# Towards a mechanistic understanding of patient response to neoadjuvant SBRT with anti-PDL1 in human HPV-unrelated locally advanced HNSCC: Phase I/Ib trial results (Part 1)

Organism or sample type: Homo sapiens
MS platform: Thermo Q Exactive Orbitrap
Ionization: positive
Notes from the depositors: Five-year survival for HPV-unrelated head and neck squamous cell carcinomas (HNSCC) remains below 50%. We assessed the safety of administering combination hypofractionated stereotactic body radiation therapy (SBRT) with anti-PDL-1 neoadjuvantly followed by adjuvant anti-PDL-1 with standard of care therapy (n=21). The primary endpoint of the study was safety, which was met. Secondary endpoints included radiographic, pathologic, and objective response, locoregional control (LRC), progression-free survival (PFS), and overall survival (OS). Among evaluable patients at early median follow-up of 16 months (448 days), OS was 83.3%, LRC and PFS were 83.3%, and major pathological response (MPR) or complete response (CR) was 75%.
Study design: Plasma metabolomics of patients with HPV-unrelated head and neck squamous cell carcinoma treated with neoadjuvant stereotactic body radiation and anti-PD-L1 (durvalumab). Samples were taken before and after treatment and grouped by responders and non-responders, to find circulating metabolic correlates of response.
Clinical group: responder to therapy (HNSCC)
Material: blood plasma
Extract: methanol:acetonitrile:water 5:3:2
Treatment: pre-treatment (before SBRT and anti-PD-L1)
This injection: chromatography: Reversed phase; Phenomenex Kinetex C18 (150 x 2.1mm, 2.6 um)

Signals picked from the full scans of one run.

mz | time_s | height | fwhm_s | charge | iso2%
264.180 | 119 | 3.2e4 | 3 | - | -
150.128 | 119 | 3.0e4 | 5 | - | -
137.065 | 119 | 2.8e4 | 3 | - | -
348.274 | 120 | 4.4e4 | 4 | - | -
185.117 | 120 | 4.4e4 | 3 | - | -
256.263 | 120 | 2.8e4 | 2 | - | -
569.256 | 120 | 1.7e5 | 3 | - | -
494.296 | 120 | 6.1e4 | 3 | - | -
746.604 | 120 | 5.4e4 | 4 | - | -
833.587 | 120 | 2.8e4 | 6 | - | -
546.354 | 120 | 3.3e5 | 6 | 1 | -
780.552 | 120 | 3.0e5 | 12 | 1 | -
732.553 | 120 | 2.9e5 | 10 | 1 | -
768.589 | 120 | 2.3e5 | 9 | - | -
212.020 | 120 | 2.1e5 | 4 | 1 | -
230.248 | 120 | 2.1e5 | 2 | 1 | -
789.616 | 120 | 1.8e5 | 9 | - | -
763.594 | 120 | 1.7e5 | 6 | - | -
254.248 | 120 | 1.3e5 | 4 | - | -
344.279 | 120 | 1.3e5 | 4 | - | -
353.229 | 120 | 1.1e5 | 3 | - | -
403.233 | 120 | 9.5e4 | 1 | - | -
420.259 | 120 | 8.2e4 | 1 | - | -
767.576 | 120 | 7.8e4 | 3 | - | -
163.112 | 120 | 7.7e4 | 5 | - | -
376.305 | 120 | 7.7e4 | 2 | - | -
744.553 | 120 | 7.3e4 | 9 | - | -
368.425 | 120 | 5.6e4 | 7 | - | -
792.589 | 120 | 5.3e4 | 8 | - | -
448.305 | 120 | 4.8e4 | 2 | - | -
527.296 | 120 | 4.8e4 | 4 | - | -
166.026 | 120 | 4.4e4 | 3 | - | -
197.165 | 120 | 4.3e4 | 5 | - | -
277.216 | 120 | 4.2e4 | 4 | - | -
443.232 | 120 | 4.1e4 | 3 | - | -
270.206 | 120 | 2.8e4 | 4 | - | -
185.165 | 120 | 2.8e4 | 3 | - | -
836.610 | 120 | 2.5e4 | 4 | - | -
309.206 | 120 | 2.5e4 | 3 | - | -
217.104 | 121 | 5.0e4 | 5 | - | -
163.075 | 121 | 4.7e4 | 4 | - | -
245.138 | 121 | 2.4e4 | 4 | - | -
83.043 | 121 | 2.2e4 | 3 | - | -
622.343 | 122 | 2.2e5 | 4 | 1 | 10
526.293 | 122 | 9.7e4 | 7 | - | -
627.298 | 122 | 7.7e4 | 4 | 1 | -
587.306 | 122 | 6.6e4 | 3 | - | -
239.127 | 122 | 2.7e4 | 3 | - | -
229.180 | 122 | 2.6e4 | 3 | - | -
605.316 | 122 | 2.4e4 | 3 | - | -
118.123 | 122 | 2.1e4 | 3 | - | -
358.295 | 122 | 2.0e4 | 4 | - | -
597.287 | 122 | 1.8e5 | 4 | 1 | -
224.063 | 122 | 1.4e5 | 3 | - | -
370.295 | 122 | 1.2e5 | 3 | 1 | -
454.292 | 122 | 1.1e5 | 6 | 1 | -
620.364 | 122 | 1.0e5 | 2 | 1 | -
191.164 | 122 | 8.3e4 | 2 | - | -
82.639 | 122 | 6.6e4 | 1 | - | -
85.077 | 122 | 6.5e4 | 1 | - | -
83.486 | 122 | 6.4e4 | 2 | - | -
268.263 | 122 | 5.2e4 | 4 | - | -
83.082 | 122 | 3.1e4 | 3 | - | -
193.159 | 122 | 2.9e4 | 3 | - | -
250.177 | 122 | 2.6e4 | 2 | - | -
95.086 | 122 | 2.5e4 | 2 | - | -
330.246 | 122 | 2.4e4 | 2 | - | -
115.112 | 122 | 2.2e4 | 2 | - | -
124.076 | 122 | 2.1e4 | 4 | - | -
394.295 | 122 | 1.9e4 | 2 | - | -
281.165 | 122 | 1.6e4 | 5 | - | -
140.070 | 122 | 1.6e4 | 3 | - | -
232.154 | 122 | 2.1e5 | 3 | 1 | -
269.258 | 122 | 1.9e5 | 3 | 1 | -
264.090 | 122 | 9.3e4 | 2 | - | -
237.109 | 122 | 6.4e4 | 3 | - | -
233.111 | 122 | 5.0e4 | 2 | - | -
108.081 | 122 | 4.9e4 | 4 | - | -
109.065 | 122 | 4.8e4 | 3 | - | -
256.154 | 122 | 4.7e4 | 3 | - | -
273.253 | 122 | 3.5e4 | 2 | - | -
195.174 | 122 | 3.4e4 | 3 | - | -
90.977 | 122 | 3.3e4 | 4 | - | -
260.185 | 122 | 2.8e4 | 2 | - | -
467.348 | 122 | 2.7e4 | 3 | - | -
750.390 | 122 | 2.6e4 | 3 | - | -
225.185 | 122 | 2.6e4 | 2 | - | -
557.296 | 122 | 2.5e4 | 3 | - | -
253.083 | 122 | 2.5e4 | 1 | - | -
94.066 | 122 | 2.5e4 | 3 | - | -
613.262 | 122 | 2.5e4 | 3 | - | -
157.122 | 122 | 2.4e4 | 1 | - | -
207.174 | 122 | 2.1e4 | 3 | - | -
69.071 | 122 | 2.1e4 | 3 | - | -
255.159 | 122 | 2.1e4 | 2 | - | -
151.075 | 122 | 2.0e4 | 2 | - | -
777.610 | 122 | 1.3e4 | 3 | - | -
707.539 | 122 | 1.2e4 | 3 | - | -
177.164 | 123 | 3.3e4 | 3 | - | -
175.148 | 123 | 1.7e4 | 3 | - | -
112.040 | 124 | 7.2e3 | 3 | - | -
279.093 | 124 | 1.4e5 | 3 | 1 | -
251.127 | 124 | 8.5e4 | 2 | - | -
414.300 | 124 | 5.4e4 | 3 | 1 | -
170.154 | 124 | 3.4e4 | 2 | - | -
192.138 | 124 | 3.2e4 | 3 | - | -
595.348 | 124 | 3.1e4 | 3 | 1 | -
209.117 | 124 | 2.9e4 | 3 | - | -
740.521 | 124 | 1.1e4 | 2 | - | -
180.102 | 124 | 1.1e4 | 2 | - | -
255.207 | 124 | 1.0e4 | 2 | - | -
597.363 | 124 | 9.0e3 | 2 | - | -
371.316 | 124 | 8.4e3 | 3 | - | -
483.327 | 124 | 8.1e3 | 2 | - | -
650.374 | 124 | 3.7e5 | 2 | 1 | 9
450.321 | 124 | 3.4e5 | 3 | 1 | 4
655.329 | 124 | 1.5e5 | 3 | 1 | -
432.310 | 124 | 1.4e5 | 3 | 1 | -
678.405 | 124 | 1.3e5 | 2 | 1 | -
615.337 | 124 | 9.0e4 | 2 | - | -
633.347 | 124 | 5.8e4 | 3 | 1 | -
223.115 | 124 | 4.7e4 | 4 | - | -
270.315 | 124 | 2.4e4 | 2 | - | -
177.091 | 124 | 2.3e4 | 2 | - | -
671.303 | 124 | 2.0e4 | 2 | - | -
472.303 | 124 | 1.9e4 | 4 | - | -
750.542 | 124 | 1.2e4 | 5 | - | -
293.211 | 124 | 8.7e3 | 3 | - | -
329.005 | 125 | 3.5e4 | 3 | - | -
327.008 | 125 | 2.9e4 | 3 | - | -
311.185 | 125 | 1.6e4 | 3 | - | -
390.212 | 125 | 1.6e4 | 3 | - | -
726.559 | 125 | 9.7e3 | 4 | - | -
761.394 | 125 | 2.4e4 | 3 | - | -
373.185 | 125 | 1.4e4 | 3 | - | -
83.487 | 126 | 3.5e4 | 3 | - | -
305.222 | 126 | 2.6e4 | 3 | - | -
445.279 | 126 | 1.4e4 | 2 | - | -
831.568 | 126 | 6.6e3 | 7 | - | -
158.154 | 126 | 3.2e5 | 3 | 1 | -
460.269 | 126 | 1.6e5 | 2 | 1 | -
432.238 | 126 | 1.5e5 | 4 | 1 | -
778.421 | 126 | 6.1e4 | 3 | 1 | -
387.193 | 126 | 2.9e4 | 2 | - | -
177.055 | 126 | 2.0e4 | 3 | - | -
708.416 | 126 | 1.9e4 | 2 | - | -
783.377 | 126 | 1.8e4 | 3 | 1 | -
190.050 | 126 | 9.7e3 | 3 | - | -
279.232 | 126 | 9.0e3 | 4 | - | -
300.290 | 126 | 8.6e3 | 2 | - | -
724.526 | 126 | 8.2e3 | 10 | - | -
223.096 | 126 | 7.7e3 | 3 | - | -
737.577 | 126 | 7.2e3 | 5 | - | -
135.117 | 126 | 6.7e3 | 2 | - | -
249.206 | 126 | 6.4e3 | 2 | - | -
286.143 | 127 | 8.4e4 | 3 | 1 | -
304.300 | 127 | 7.6e4 | 3 | 1 | -
225.196 | 127 | 5.1e4 | 8 | 1 | -
295.190 | 127 | 3.0e4 | 4 | - | -
72.069 | 127 | 2.7e4 | 2 | - | -
836.463 | 127 | 2.3e4 | 3 | - | -
372.311 | 127 | 1.7e4 | 3 | - | -
454.171 | 127 | 1.2e4 | 4 | - | -
798.538 | 127 | 8.6e3 | 8 | - | -
136.112 | 127 | 7.6e3 | 6 | - | -
167.154 | 127 | 5.8e3 | 4 | - | -
136.087 | 127 | 1.3e4 | 2 | - | -
155.107 | 127 | 4.7e3 | 6 | - | -
437.193 | 128 | 8.7e4 | 4 | 1 | -
119.086 | 128 | 7.9e4 | 3 | - | -
683.361 | 128 | 7.4e4 | 2 | 1 | -
806.453 | 128 | 5.8e4 | 2 | 1 | -
281.138 | 128 | 4.8e4 | 4 | 1 | -
217.105 | 128 | 4.3e4 | 3 | - | -
453.167 | 128 | 4.3e4 | 3 | - | -
135.081 | 128 | 4.0e4 | 2 | - | -
172.169 | 128 | 3.6e4 | 4 | - | -
811.408 | 128 | 2.7e4 | 2 | - | -
108.081 | 128 | 2.7e4 | 3 | - | -
184.170 | 128 | 2.4e4 | 3 | - | -
841.418 | 128 | 2.2e4 | 2 | - | -
789.426 | 128 | 2.2e4 | 2 | 1 | -
661.379 | 128 | 2.1e4 | 2 | 1 | -
112.076 | 128 | 2.0e4 | 3 | - | -
299.149 | 128 | 2.0e4 | 5 | - | -
706.436 | 128 | 1.9e4 | 2 | - | -
233.078 | 128 | 1.9e4 | 2 | - | -
137.133 | 128 | 1.8e4 | 3 | - | -
258.279 | 128 | 1.6e4 | 3 | - | -
122.925 | 128 | 1.4e4 | 3 | - | -
837.465 | 128 | 1.3e4 | 2 | - | -
129.139 | 128 | 1.3e4 | 4 | - | -
240.196 | 128 | 1.1e4 | 1 | - | -
201.185 | 128 | 9.6e3 | 3 | - | -
179.106 | 128 | 9.2e3 | 4 | - | -
297.075 | 128 | 8.9e3 | 2 | - | -
213.196 | 128 | 8.5e3 | 3 | - | -
120.081 | 128 | 8.1e3 | 5 | - | -
100.113 | 128 | 6.5e3 | 5 | - | -
160.133 | 128 | 5.4e3 | 4 | - | -
212.201 | 130 | 1.2e5 | 3 | 1 | -
398.326 | 130 | 2.1e4 | 3 | - | -
576.301 | 130 | 1.2e4 | 2 | - | -
296.295 | 130 | 9.4e3 | 7 | - | -
108.045 | 130 | 4.6e3 | 3 | - | -
127.112 | 130 | 4.2e3 | 3 | - | -
418.243 | 130 | 3.1e5 | 2 | 1 | -
401.217 | 130 | 1.4e5 | 2 | 1 | -
423.199 | 131 | 1.1e5 | 3 | 1 | -
446.275 | 131 | 6.9e4 | 3 | - | -
864.494 | 131 | 3.1e4 | 2 | - | -
869.450 | 131 | 2.9e4 | 3 | 1 | -
439.173 | 131 | 2.4e4 | 2 | - | -
741.402 | 131 | 1.2e4 | 2 | - | -
149.060 | 131 | 8.3e3 | 2 | - | -
183.080 | 131 | 8.2e3 | 2 | - | -
736.447 | 131 | 1.6e4 | 5 | - | -
302.232 | 131 | 1.3e4 | 3 | - | -
170.096 | 131 | 1.2e4 | 2 | - | -
285.206 | 131 | 1.1e4 | 3 | - | -
307.188 | 131 | 9.6e3 | 2 | - | -
315.093 | 131 | 4.2e3 | 2 | - | -
424.342 | 132 | 7.5e4 | 3 | 1 | -
279.207 | 132 | 2.2e4 | 2 | - | -
298.346 | 132 | 1.2e4 | 3 | - | -
111.117 | 132 | 7.8e3 | 2 | - | -
726.560 | 133 | 7.6e3 | 4 | - | -
829.554 | 133 | 5.4e3 | 5 | - | -
281.165 | 133 | 4.6e4 | 2 | 1 | -
357.278 | 133 | 2.0e4 | 2 | - | -
195.102 | 133 | 1.3e4 | 4 | - | -
251.146 | 133 | 8.9e3 | 2 | - | -
199.169 | 133 | 8.2e3 | 8 | - | -
166.061 | 133 | 5.9e3 | 5 | - | -
206.058 | 133 | 5.4e3 | 5 | - | -
114.103 | 133 | 5.3e3 | 3 | - | -
604.332 | 133 | 1.4e5 | 3 | 1 | -
609.288 | 133 | 9.3e4 | 3 | 1 | -
892.525 | 133 | 2.9e4 | 2 | - | -
625.262 | 133 | 2.1e4 | 2 | - | -
587.306 | 133 | 1.7e4 | 2 | - | -
352.357 | 133 | 1.5e4 | 5 | - | -
616.176 | 133 | 8.8e3 | 7 | - | -
186.185 | 133 | 7.8e3 | 4 | - | -
186.087 | 134 | 5.8e3 | 4 | - | -
132.066 | 134 | 4.7e3 | 5 | - | -
115.076 | 135 | 7.0e3 | 8 | - | -
474.306 | 135 | 2.7e5 | 3 | 1 | -
467.204 | 135 | 1.2e5 | 2 | 1 | -
135.003 | 135 | 4.9e3 | 4 | - | -
472.290 | 136 | 1.3e4 | 2 | - | -
196.091 | 136 | 9.6e3 | 4 | - | -
299.062 | 136 | 8.6e3 | 6 | - | -
315.093 | 136 | 8.1e3 | 2 | - | -
130.098 | 136 | 7.3e3 | 3 | - | -
162.066 | 136 | 6.2e3 | 3 | - | -
83.081 | 136 | 2.1e4 | 17 | - | -
264.090 | 136 | 1.9e4 | 9 | - | -
538.150 | 136 | 1.0e4 | 4 | - | -
140.011 | 136 | 9.1e3 | 3 | - | -
172.170 | 136 | 7.9e3 | 4 | - | -
119.054 | 136 | 6.8e3 | 5 | - | -
279.232 | 136 | 6.1e3 | 6 | - | -
267.172 | 137 | 6.0e4 | 3 | - | -
332.331 | 137 | 4.5e4 | 3 | - | -
235.169 | 137 | 1.6e4 | 3 | - | -
98.985 | 137 | 1.1e4 | 3 | - | -
248.059 | 137 | 9.5e3 | 3 | - | -
281.052 | 137 | 8.8e3 | 5 | - | -
81.018 | 137 | 7.5e3 | 11 | - | -
137.065 | 137 | 6.3e3 | 4 | - | -
400.342 | 138 | 6.7e4 | 3 | 1 | -
402.358 | 138 | 2.3e4 | 3 | - | -
83.040 | 138 | 1.9e4 | 5 | - | -
299.079 | 138 | 1.2e4 | 17 | - | -
85.029 | 138 | 7.7e3 | 7 | - | -
171.138 | 138 | 7.0e3 | 3 | - | -
389.111 | 138 | 3.1e4 | 12 | 1 | -
200.201 | 138 | 1.4e4 | 7 | - | -
374.098 | 138 | 1.2e4 | 11 | - | -
465.128 | 138 | 1.2e4 | 24 | - | -
85.062 | 138 | 8.9e3 | 11 | - | -
181.026 | 138 | 6.0e3 | 5 | - | -
124.076 | 139 | 9.0e3 | 21 | - | -
100.113 | 139 | 8.3e3 | 6 | - | -
178.081 | 139 | 7.6e3 | 4 | - | -
660.395 | 139 | 6.1e4 | 2 | 1 | -
653.293 | 139 | 5.9e4 | 2 | 1 | -
615.337 | 139 | 4.3e4 | 2 | 1 | -
82.638 | 139 | 3.5e4 | 2 | - | -
83.486 | 139 | 3.3e4 | 2 | - | -
253.227 | 139 | 2.6e4 | 4 | - | -
232.985 | 139 | 1.5e4 | 9 | - | -
156.065 | 139 | 9.8e3 | 19 | - | -
70.030 | 139 | 8.4e3 | 4 | - | -
556.175 | 139 | 7.7e3 | 3 | - | -
113.060 | 139 | 6.2e4 | 7 | - | -
219.174 | 139 | 1.9e4 | 3 | - | -
73.049 | 139 | 8.9e3 | 14 | - | -
127.062 | 139 | 8.7e3 | 12 | - | -
269.107 | 139 | 8.6e3 | 15 | - | -
209.154 | 139 | 7.0e3 | 2 | - | -
426.357 | 140 | 1.5e5 | 3 | 1 | -
272.258 | 140 | 1.7e4 | 5 | - | -
367.376 | 140 | 1.0e4 | 5 | - | -
595.136 | 140 | 8.5e3 | 9 | - | -
768.552 | 140 | 8.1e3 | 3 | - | -
86.072 | 140 | 1.0e4 | 6 | - | -
125.059 | 140 | 8.6e3 | 5 | - | -
140.127 | 140 | 7.7e3 | 10 | - | -
112.064 | 141 | 7.8e4 | 10 | - | -
158.081 | 141 | 1.2e4 | 28 | - | -
279.159 | 141 | 9.9e4 | 3 | 1 | -
149.023 | 141 | 9.8e4 | 3 | - | -
340.357 | 141 | 4.2e4 | 5 | - | -
301.141 | 141 | 3.9e4 | 2 | - | -
366.373 | 141 | 3.8e4 | 5 | - | -
326.378 | 141 | 3.5e4 | 2 | - | -
205.086 | 141 | 2.5e4 | 2 | - | -
76.059 | 141 | 1.6e4 | 12 | - | -
190.050 | 141 | 1.6e4 | 2 | - | -
101.108 | 141 | 1.3e4 | 11 | - | -
675.543 | 141 | 1.1e4 | 5 | - | -
224.067 | 141 | 1.1e4 | 24 | - | -
158.056 | 141 | 1.0e4 | 4 | - | -
233.079 | 141 | 9.1e3 | 5 | - | -
99.045 | 141 | 8.2e3 | 13 | - | -
103.087 | 141 | 7.5e3 | 2 | - | -
823.407 | 142 | 1.8e4 | 3 | - | -
744.552 | 142 | 8.5e3 | 4 | - | -
216.088 | 143 | 1.3e4 | 8 | - | -
538.149 | 143 | 1.1e4 | 15 | - | -
160.097 | 143 | 8.5e3 | 5 | - | -
429.088 | 143 | 8.1e3 | 3 | - | -
120.056 | 143 | 1.1e5 | 13 | 1 | -
298.082 | 143 | 1.5e4 | 23 | - | -
111.045 | 143 | 1.1e4 | 11 | - | -
356.070 | 143 | 1.1e4 | 20 | - | -
150.078 | 143 | 1.0e4 | 15 | - | -
168.065 | 143 | 1.0e4 | 10 | - | -
167.082 | 143 | 8.5e3 | 13 | - | -
114.043 | 143 | 8.3e3 | 9 | - | -
89.060 | 143 | 8.0e3 | 6 | - | -
391.284 | 143 | 7.4e3 | 5 | - | -
198.992 | 143 | 6.2e3 | 4 | - | -
108.081 | 144 | 2.5e4 | 5 | - | -
669.175 | 144 | 8.3e3 | 16 | - | -
129.139 | 144 | 7.4e3 | 5 | - | -
135.003 | 144 | 1.3e4 | 21 | - | -
96.922 | 144 | 1.3e4 | 6 | - | -
73.077 | 144 | 1.2e4 | 7 | - | -
130.098 | 144 | 1.1e4 | 12 | - | -
132.066 | 144 | 9.2e3 | 16 | - | -
79.030 | 144 | 7.5e3 | 3 | - | -
145.097 | 144 | 1.3e4 | 22 | - | -
256.263 | 144 | 1.1e4 | 30 | - | -
136.076 | 144 | 1.1e4 | 8 | - | -
126.030 | 144 | 9.8e3 | 6 | - | -
162.077 | 144 | 9.2e3 | 6 | - | -
234.098 | 144 | 8.5e3 | 8 | - | -
189.077 | 144 | 8.4e3 | 6 | - | -
153.139 | 144 | 8.3e3 | 3 | - | -
67.030 | 144 | 7.8e3 | 5 | - | -
140.035 | 144 | 7.5e3 | 11 | - | -
156.102 | 144 | 6.2e3 | 3 | - | -
123.056 | 145 | 1.6e5 | 15 | - | -
643.369 | 145 | 2.7e4 | 2 | - | -
83.041 | 145 | 1.9e4 | 10 | - | -
118.065 | 145 | 1.1e4 | 4 | - | -
142.050 | 145 | 9.8e3 | 13 | - | -
281.052 | 145 | 8.2e3 | 5 | - | -
207.033 | 145 | 7.8e3 | 4 | - | -
72.058 | 145 | 7.5e3 | 5 | - | -
182.081 | 145 | 7.2e3 | 5 | - | -
665.350 | 145 | 2.6e5 | 2 | 1 | -
660.395 | 145 | 2.0e5 | 2 | 1 | 10
681.324 | 145 | 3.4e4 | 2 | - | -
688.426 | 145 | 3.1e4 | 2 | 1 | -
493.277 | 146 | 1.2e4 | 2 | - | -
155.118 | 146 | 6.7e3 | 2 | - | -
241.074 | 146 | 1.6e4 | 15 | - | -
248.059 | 146 | 8.8e3 | 7 | - | -
180.065 | 146 | 8.1e3 | 3 | - | -
307.274 | 147 | 3.5e4 | 2 | - | -
631.803 | 147 | 8.3e3 | 4 | - | -
113.060 | 147 | 5.2e4 | 4 | - | -
121.051 | 147 | 9.3e3 | 8 | - | -
204.124 | 147 | 8.9e3 | 5 | - | -
170.081 | 148 | 1.2e4 | 33 | - | -
281.247 | 148 | 9.8e3 | 3 | - | -
83.037 | 148 | 8.8e3 | 12 | - | -
189.077 | 148 | 8.6e3 | 9 | - | -
236.998 | 148 | 6.5e3 | 3 | - | -
851.439 | 148 | 4.4e4 | 1 | - | -
846.484 | 148 | 3.7e4 | 1 | - | -
83.041 | 148 | 2.0e4 | 4 | - | -
70.041 | 148 | 9.9e3 | 2 | - | -
595.136 | 148 | 9.5e3 | 15 | - | -
102.068 | 148 | 6.5e3 | 4 | - | -
119.082 | 149 | 1.7e4 | 4 | - | -
